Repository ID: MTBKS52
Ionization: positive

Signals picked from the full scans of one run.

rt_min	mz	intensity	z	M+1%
3.42	551.918	1.9e1	-	-
3.42	341.130	1.2e1	-	-
3.43	141.957	3.2e1	-	-
3.45	503.210	1.2e1	-	-
3.46	147.048	1.8e1	-	-
3.48	693.064	2.5e1	-	-
3.49	158.003	1.1e1	-	-
3.51	130.967	4.6e1	-	-
3.53	113.963	5.8e1	-	-
3.54	417.242	1.4e1	-	-
3.56	457.115	2.2e1	-	-
3.56	594.790	1.5e1	-	-
3.56	114.968	1.4e1	-	-
3.57	127.072	2.1e1	-	-
3.59	295.123	3.2e1	-	-
3.59	438.173	2.0e1	-	-
3.60	607.588	2.3e1	-	-
3.61	608.602	2.2e1	-	-
3.61	327.194	1.8e1	-	-
3.61	681.053	1.6e1	-	-
3.61	318.035	1.4e1	-	-
3.62	694.076	1.7e1	-	-
3.62	732.025	1.2e1	-	-
3.63	130.157	1.3e1	-	-
3.65	177.053	5.2e1	-	-
3.66	727.205	2.0e1	-	-
3.66	391.094	1.7e1	-	-
3.66	112.014	1.0e1	-	-
3.67	449.101	3.6e1	-	-
3.67	112.958	1.3e1	-	-
3.69	393.162	1.1e1	-	-
3.70	159.964	1.0e1	-	-
3.70	186.958	3.0e1	-	-
3.75	186.955	2.7e1	-	-
3.75	169.971	1.1e1	-	-
3.75	117.936	1.0e1	-	-
3.76	128.949	4.6e1	-	-
3.77	111.984	1.2e1	-	-
3.77	169.978	1.0e1	-	-
3.78	186.958	3.0e1	-	-
3.78	452.164	2.9e1	-	-
3.80	451.116	1.9e1	-	-
3.80	433.097	1.4e1	-	-
3.81	634.048	2.4e1	-	-
3.81	558.260	1.9e1	-	-
3.83	182.964	1.1e1	-	-
3.85	727.208	5.0e1	-	-
3.85	141.957	3.2e1	-	-
3.86	117.935	1.0e1	-	-
3.86	406.159	4.9e1	-	-
3.86	115.960	1.4e1	-	-
3.87	579.133	3.3e1	-	-
3.87	409.181	3.2e1	-	-
3.87	564.146	2.9e1	-	-
3.87	1162.257	1.2e1	-	-
3.87	637.080	1.1e1	-	-
3.88	1167.262	2.1e1	-	-
3.88	708.033	1.3e1	-	-
3.89	445.106	1.7e1	-	-
3.89	773.205	1.1e1	-	-
3.89	900.631	1.1e1	-	-
3.91	215.070	1.7e1	-	-
3.92	627.147	2.9e1	-	-
3.92	209.152	2.6e1	-	-
3.92	710.072	1.0e1	-	-
3.93	1222.297	3.9e1	-	-
3.93	1244.273	3.1e1	-	-
3.93	545.032	2.9e1	-	-
3.94	515.133	5.3e1	-	-
3.94	333.034	1.9e1	-	-
3.94	110.017	1.1e1	-	-
3.94	650.104	1.0e1	-	-
3.96	169.977	1.0e1	-	-
3.97	111.018	3.1e1	-	-
3.97	758.208	4.5e1	-	-
3.97	727.212	3.1e1	-	-
3.97	325.137	2.7e1	-	-
3.98	186.956	3.1e1	-	-
3.99	727.200	2.3e1	-	-
4.00	582.141	2.4e1	-	-
4.00	632.295	1.4e1	3	121
4.01	435.973	3.1e1	-	-
4.02	435.964	3.5e1	-	-
4.02	726.011	2.3e1	1	46
4.03	209.153	5.6e1	-	-
4.03	411.186	2.4e1	-	-
4.03	580.143	1.1e1	-	-
4.03	353.048	3.3e1	-	-
4.03	171.994	1.0e1	-	-
4.04	432.271	3.2e1	-	-
4.06	452.222	3.2e1	-	-
4.06	141.960	2.3e1	-	-
4.07	451.119	3.9e1	-	-
4.07	665.075	2.7e1	-	-
4.07	111.017	2.5e1	-	-
4.07	158.007	1.2e1	-	-
4.08	433.113	5.1e1	-	-
4.08	728.207	3.6e1	-	-
4.08	304.165	1.9e1	-	-
4.10	115.963	1.0e1	-	-
4.12	322.172	3.7e1	-	-
4.12	128.951	3.7e1	-	-
4.12	431.095	3.3e1	-	-
4.12	481.098	1.6e1	-	-
4.12	840.083	1.4e1	-	-
4.12	154.985	1.0e1	-	-
4.12	465.091	1.0e1	-	-
4.13	447.088	1.5e1	-	-
4.13	145.932	1.2e1	-	-
4.14	186.960	2.4e1	-	-
4.14	691.635	1.1e1	-	-
4.16	1129.290	5.6e1	1	71
4.16	1182.208	5.0e1	-	-
4.16	584.109	1.9e1	-	-
4.16	620.064	1.7e1	-	-
4.16	1186.233	1.6e1	-	-
4.16	1747.359	1.5e1	-	-
4.17	664.063	4.4e1	-	-
4.17	330.549	3.0e1	-	-
4.17	867.280	1.3e1	-	-
4.17	331.547	1.2e1	-	-
4.17	583.112	1.0e1	-	-
4.18	901.135	1.2e1	-	-
4.18	956.133	1.0e1	-	-
4.19	181.050	2.5e1	-	-
4.20	375.122	4.6e1	-	-
4.20	159.101	3.5e1	-	-
4.20	110.017	1.1e1	-	-
4.21	111.020	3.1e1	-	-
4.22	656.185	1.2e1	-	-
4.24	481.266	2.8e1	-	-
4.25	111.017	3.5e1	-	-
4.25	610.267	1.0e1	-	-
4.25	112.017	1.1e1	-	-
4.25	169.976	1.0e1	-	-
4.26	141.958	3.3e1	-	-
4.27	237.184	3.9e1	-	-
4.28	529.034	4.9e1	-	-
4.29	1838.405	4.8e1	-	-
4.29	653.078	2.5e1	-	-
4.29	648.559	2.0e1	-	-
4.29	647.087	1.4e1	-	-
4.29	1240.233	1.4e1	-	-
4.29	690.090	1.2e1	-	-
4.30	599.867	2.8e1	-	-
4.30	1190.323	2.6e1	-	-
4.30	647.078	1.6e1	-	-
4.30	601.768	1.5e1	-	-
4.30	470.245	1.2e1	-	-
4.30	600.038	4.0e1	-	-
4.30	633.123	3.5e1	-	-
4.30	1248.241	1.6e1	-	-
4.30	652.076	1.2e1	-	-
4.33	128.950	4.4e1	-	-
4.36	113.963	5.1e1	-	-
4.36	742.200	2.5e1	-	-
4.36	112.957	1.3e1	-	-
4.36	111.986	1.0e1	-	-
4.37	145.926	1.3e1	-	-
4.37	169.981	1.0e1	-	-
4.38	179.071	5.3e1	-	-
4.38	567.166	1.4e1	-	-
4.39	105.032	2.5e1	-	-
4.39	426.017	2.1e1	-	-
4.40	756.187	4.1e1	-	-
4.40	525.277	2.0e1	-	-
4.41	520.326	3.1e1	-	-
4.41	484.240	2.7e1	-	-
4.41	842.108	1.0e1	-	-
4.42	1433.339	2.0e1	-	-
4.42	373.236	1.9e1	-	-
4.42	840.106	1.8e1	-	-
4.43	819.189	3.6e1	1	58
4.43	678.581	2.5e1	-	-
4.44	219.099	3.7e1	-	-
4.44	663.114	2.3e1	-	-
4.47	577.153	2.1e1	-	-
4.50	736.733	2.5e1	3	136
4.51	771.203	4.9e1	-	-
4.51	186.956	2.9e1	-	-
4.51	111.986	2.1e1	-	-
4.51	565.168	1.8e1	-	-
4.52	514.894	2.4e1	-	-
4.52	494.194	1.7e1	-	-
4.52	705.116	2.4e1	-	-
4.52	654.143	2.4e1	-	-
4.52	114.969	1.1e1	-	-
4.52	156.965	1.0e1	-	-
4.53	596.166	5.0e1	-	-
4.53	682.133	3.1e1	-	-
4.53	111.981	1.5e1	-	-
4.54	715.133	4.1e1	-	-
4.56	569.310	2.8e1	-	-
4.56	415.092	2.2e1	-	-
4.57	772.016	1.7e1	-	-
4.57	169.977	1.1e1	-	-
4.58	186.959	3.0e1	-	-
4.61	154.980	1.1e1	-	-
4.62	159.964	1.1e1	-	-
4.62	285.169	1.0e1	-	-
4.63	565.156	1.2e1	-	-
4.63	597.162	1.1e1	-	-
4.63	115.963	1.5e1	-	-
4.63	356.223	1.0e1	-	-
4.64	141.961	2.4e1	-	-
4.65	669.162	5.7e1	1	29
4.65	137.058	2.8e1	-	-
4.65	559.157	2.2e1	-	-
4.65	145.928	1.2e1	-	-
4.65	677.191	1.1e1	-	-
4.65	610.190	1.0e1	-	-
4.66	552.254	1.0e1	-	-
4.67	112.017	1.5e1	-	-
4.68	787.197	4.8e1	1	40
4.68	303.046	4.1e1	-	-
4.68	165.053	3.7e1	-	-
4.68	148.042	1.3e1	-	-
4.69	360.215	1.2e1	-	-
4.72	595.160	4.7e1	-	-
4.74	557.162	1.4e1	-	-
4.74	735.878	1.4e1	-	-
4.75	339.070	5.8e1	-	-
4.77	578.149	1.6e1	-	-
4.78	169.979	1.2e1	-	-
4.79	321.064	4.6e1	-	-
4.79	596.156	1.7e1	-	-
4.80	577.151	3.6e1	-	-
4.83	100.506	1.0e1	-	-
4.84	141.958	4.3e1	-	-
4.84	186.957	2.2e1	-	-
4.84	578.157	1.3e1	-	-
4.85	374.999	3.5e1	-	-
4.85	625.272	1.1e1	-	-
4.85	855.132	3.2e1	1	56
4.85	800.220	2.4e1	-	-
4.85	399.051	1.2e1	-	-
4.86	764.190	4.6e1	-	-
4.86	798.154	3.8e1	-	-
4.86	854.118	3.1e1	-	-
4.86	797.664	2.6e1	-	-
4.87	1594.337	3.8e1	-	-
4.87	1534.319	3.1e1	-	-
4.87	1563.383	2.3e1	-	-
4.87	809.612	1.7e1	-	-
4.87	840.119	1.7e1	-	-
4.87	405.075	1.6e1	-	-
4.87	626.267	1.0e1	-	-
4.88	177.053	5.0e1	-	-
4.88	826.121	4.5e1	1	66
4.88	1564.334	4.5e1	-	-
4.88	648.076	3.9e1	-	-
4.88	797.130	2.1e1	-	-
4.89	770.189	4.6e1	-	-
4.89	787.197	1.6e1	-	-
4.90	786.181	1.9e1	-	-
4.90	414.057	1.7e1	-	-
4.90	158.003	1.0e1	-	-
4.90	946.285	1.8e1	-	-
4.91	385.124	5.0e1	-	-
4.91	625.163	2.3e1	-	-
4.92	301.070	3.8e1	-	-
4.94	225.068	1.4e1	-	-
4.94	112.961	1.4e1	-	-
4.94	596.169	1.3e1	-	-
4.95	677.201	2.2e1	-	-
4.96	112.015	2.1e1	-	-
4.97	171.994	1.0e1	-	-
4.98	671.175	5.9e1	1	50
4.99	159.965	1.1e1	-	-
5.00	578.147	1.7e1	-	-
5.01	596.161	1.8e1	1	33
5.03	209.153	2.9e1	-	-
5.03	186.952	2.8e1	-	-
5.03	594.266	2.6e1	-	-
5.03	493.126	2.4e1	-	-
5.03	515.193	2.1e1	-	-
5.03	701.165	1.1e1	-	-
5.03	112.956	1.1e1	-	-
5.04	569.312	4.4e1	2	63
5.05	169.981	1.5e1	-	-
5.06	655.177	3.4e1	-	-
5.06	331.080	2.0e1	-	-
5.07	595.164	4.5e1	-	-
5.07	156.964	1.0e1	-	-
5.07	113.963	5.9e1	-	-
5.08	531.119	1.5e1	-	-
5.09	347.071	4.1e1	-	-
5.12	838.737	2.1e1	-	-
5.12	351.065	2.2e1	-	-
5.12	838.388	1.7e1	-	-
5.14	552.253	1.8e1	1	28
5.15	186.957	3.9e1	-	-
5.15	393.190	3.3e1	-	-
5.15	133.099	1.4e1	-	-
5.18	799.161	3.0e1	-	-
5.18	640.190	2.7e1	-	-
5.18	171.993	1.0e1	-	-
5.19	607.167	1.0e1	-	-
5.20	433.111	2.3e1	-	-
5.23	186.960	3.7e1	-	-
5.23	169.978	1.4e1	-	-
5.23	114.969	1.3e1	-	-
5.23	209.153	3.3e1	-	-
5.23	550.242	2.4e1	-	-
5.23	371.199	1.0e1	-	-
5.24	128.952	5.1e1	-	-
5.24	105.032	1.9e1	-	-
5.25	145.928	1.1e1	-	-
5.25	123.045	1.1e1	-	-
5.27	891.182	2.7e1	-	-
5.27	110.019	1.5e1	-	-
5.27	157.999	1.0e1	-	-
5.29	128.949	4.6e1	-	-
5.29	186.955	3.5e1	-	-
5.29	633.076	2.2e1	-	-
5.29	354.084	2.2e1	-	-
5.29	605.084	1.1e1	-	-
5.30	592.053	5.9e1	-	-
5.30	1532.284	2.7e1	-	-
5.30	515.112	2.5e1	-	-
5.30	522.252	1.5e1	-	-
5.31	592.041	5.4e1	-	-
5.31	525.110	3.3e1	-	-
5.31	546.048	2.1e1	-	-
5.31	522.242	2.0e1	1	30
5.32	589.085	2.1e1	-	-
5.32	332.078	2.1e1	-	-
5.33	214.177	5.8e1	-	-
5.34	159.969	1.1e1	-	-
5.34	846.201	1.3e1	-	-
5.35	191.141	4.2e1	-	-
5.35	799.170	1.1e1	-	-
5.36	195.135	2.7e1	-	-
5.36	394.192	1.4e1	-	-
5.36	948.445	1.2e1	-	-
5.37	128.951	4.8e1	-	-
5.37	186.956	3.0e1	-	-
5.37	171.995	1.2e1	-	-
5.37	143.960	1.0e1	-	-
5.38	771.197	1.6e1	-	-
5.38	115.965	1.5e1	-	-
5.38	154.992	1.5e1	-	-
5.40	141.961	3.5e1	-	-
5.40	111.983	2.2e1	-	-
5.40	110.016	1.5e1	-	-
5.40	520.228	2.4e1	-	-
5.40	835.264	2.2e1	-	-
5.41	113.963	5.9e1	-	-
5.41	185.111	2.0e1	-	-
5.41	157.999	1.4e1	-	-
5.41	139.984	1.1e1	-	-
5.43	721.051	3.1e1	-	-
5.45	112.960	1.0e1	-	-
5.45	149.026	1.1e1	-	-
5.46	169.979	1.1e1	-	-
5.47	115.963	1.4e1	-	-
5.47	660.204	1.3e1	-	-
5.48	437.149	1.8e1	-	-
5.48	145.929	1.3e1	-	-
5.51	744.208	5.0e1	-	-
5.51	331.082	4.9e1	-	-
5.52	746.185	3.4e1	-	-
5.52	771.209	2.8e1	-	-
5.54	711.188	3.9e1	-	-
5.54	609.268	1.4e1	-	-
5.54	649.257	1.3e1	-	-
5.55	110.018	2.0e1	-	-
5.55	671.190	1.7e1	-	-
5.55	680.198	1.2e1	-	-
5.55	177.055	1.0e1	-	-
5.56	115.965	1.9e1	-	-
5.57	141.958	3.6e1	-	-
5.58	635.276	1.9e1	-	-
5.60	145.933	1.1e1	-	-
5.63	110.015	1.7e1	-	-
5.64	115.960	1.2e1	-	-
5.65	741.200	1.4e1	-	-
5.66	128.951	5.0e1	-	-
5.67	771.219	2.4e1	-	-
5.69	769.187	1.6e1	-	-
5.69	159.967	1.1e1	-	-
5.70	112.961	1.6e1	-	-
5.71	739.187	5.9e1	-	-
5.71	741.184	2.1e1	-	-
5.71	114.971	1.2e1	-	-
5.71	171.993	1.1e1	-	-
5.72	740.171	1.6e1	-	-
5.72	186.955	3.8e1	-	-
5.72	157.999	1.1e1	-	-
5.73	579.119	3.5e1	-	-
5.74	229.141	2.0e1	-	-
5.75	771.204	3.7e1	1	42
5.75	229.134	1.6e1	-	-
5.75	114.971	1.2e1	-	-
5.77	213.144	3.0e1	-	-
5.78	111.984	1.9e1	-	-
5.78	115.966	1.3e1	-	-
5.78	145.925	1.2e1	-	-
5.81	110.015	1.3e1	-	-
5.81	493.137	1.0e1	-	-
